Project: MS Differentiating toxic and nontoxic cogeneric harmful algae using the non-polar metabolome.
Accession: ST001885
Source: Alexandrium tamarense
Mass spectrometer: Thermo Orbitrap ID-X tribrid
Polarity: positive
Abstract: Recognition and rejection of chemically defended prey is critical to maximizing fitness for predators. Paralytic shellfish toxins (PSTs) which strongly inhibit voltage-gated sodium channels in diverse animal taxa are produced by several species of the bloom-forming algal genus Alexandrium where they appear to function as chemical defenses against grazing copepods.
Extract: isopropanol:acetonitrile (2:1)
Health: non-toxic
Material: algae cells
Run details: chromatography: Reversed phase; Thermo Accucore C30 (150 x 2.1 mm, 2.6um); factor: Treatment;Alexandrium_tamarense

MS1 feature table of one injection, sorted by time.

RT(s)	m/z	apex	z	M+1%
476	839.653	6.2e5	-	-
476	1851.164	4.3e5	-	-
476	780.708	3.4e5	-	-
476	980.855	1.9e6	-	-
476	173.449	1.3e6	-	-
476	1501.216	1.2e6	1	105
476	927.821	8.5e5	-	-
476	1022.817	6.3e5	-	-
476	951.820	6.3e5	-	-
476	581.435	5.5e5	-	-
476	926.781	5.5e5	1	90
476	754.692	4.1e5	-	-
476	1612.041	3.3e5	-	-
477	1600.177	2.9e6	1	90
477	536.438	2.4e6	1	37
477	889.668	8.5e5	1	68
477	1673.449	7.7e5	1	154
477	910.786	6.6e5	1	74
477	1771.475	1.7e6	1	91
477	537.446	1.6e6	1	37
477	1719.525	7.2e5	1	59
477	1797.490	6.8e5	1	112
478	766.650	3.1e6	1	47
478	954.791	1.1e6	1	73
478	1776.431	9.3e5	1	90
478	686.612	8.8e5	1	36
478	930.790	4.0e5	-	-
478	756.690	3.4e5	1	78
478	1802.447	3.3e5	1	90
478	1016.864	1.1e6	1	80
478	976.833	9.1e5	1	65
478	1174.880	7.5e5	1	96
478	962.817	7.2e5	1	46
478	993.713	5.1e5	1	73
478	1113.889	4.9e5	-	-
479	1823.506	1.3e6	1	165
479	941.699	1.1e6	1	62
479	1030.880	8.4e5	-	-
479	1040.864	3.3e5	-	-
479	898.786	1.7e6	1	70
479	951.741	8.7e5	-	-
479	1828.462	7.7e5	1	117
479	806.724	6.2e5	1	49
479	932.770	5.2e5	-	-
479	974.817	4.2e5	1	86
479	953.748	3.3e5	-	-
480	1112.885	7.7e5	-	-
480	1168.860	4.7e5	1	29
480	1162.901	1.5e6	1	82
480	1186.901	1.5e6	1	88
480	975.741	5.2e5	1	65
480	436.342	5.1e5	1	44
480	1779.237	3.3e5	-	-
481	902.760	1.0e6	1	72
481	413.266	6.7e5	-	-
482	1643.087	1.1e6	1	94
482	1191.856	4.0e5	1	77
482	891.684	3.8e5	-	-
483	1138.901	1.3e6	1	85
483	873.774	9.7e5	-	-
483	1698.463	8.7e5	1	49
483	901.726	6.8e5	1	51
483	966.847	6.3e5	-	-
483	1114.901	6.0e5	1	65
483	865.669	5.3e5	1	47
483	1702.415	5.1e5	1	100
483	900.802	4.7e5	1	70
483	1677.403	4.3e5	1	74
483	1143.856	4.0e5	1	101
483	1501.128	3.1e5	-	-
483	972.801	3.1e6	1	63
483	1188.916	1.6e6	-	-
483	1022.817	1.3e6	1	68
483	1205.851	1.1e6	1	91
483	1587.481	5.7e5	1	98
483	1164.917	5.4e5	1	81
483	1697.460	5.1e5	-	-
483	856.739	4.5e5	1	57
483	886.786	4.2e5	1	52
484	906.791	1.0e6	1	56
484	1155.835	4.7e5	1	64
484	1671.445	3.8e5	1	117
484	1026.885	3.5e5	1	68
484	411.362	3.2e5	-	-
484	908.770	1.6e6	1	60
484	899.710	1.1e6	-	-
484	978.848	9.6e5	1	60
484	1747.476	7.7e5	1	111
484	1270.974	5.4e5	1	76
484	1193.872	4.7e5	-	-
484	1621.429	4.2e5	1	137
484	1500.124	4.1e5	-	-
484	448.327	4.1e5	-	-
484	1284.989	4.0e5	1	69
485	956.807	3.1e6	1	65
485	1720.466	2.4e6	1	143
485	832.739	2.3e6	1	46
485	964.833	1.0e6	1	72
485	951.741	9.1e5	1	66
485	1626.384	5.5e5	1	105
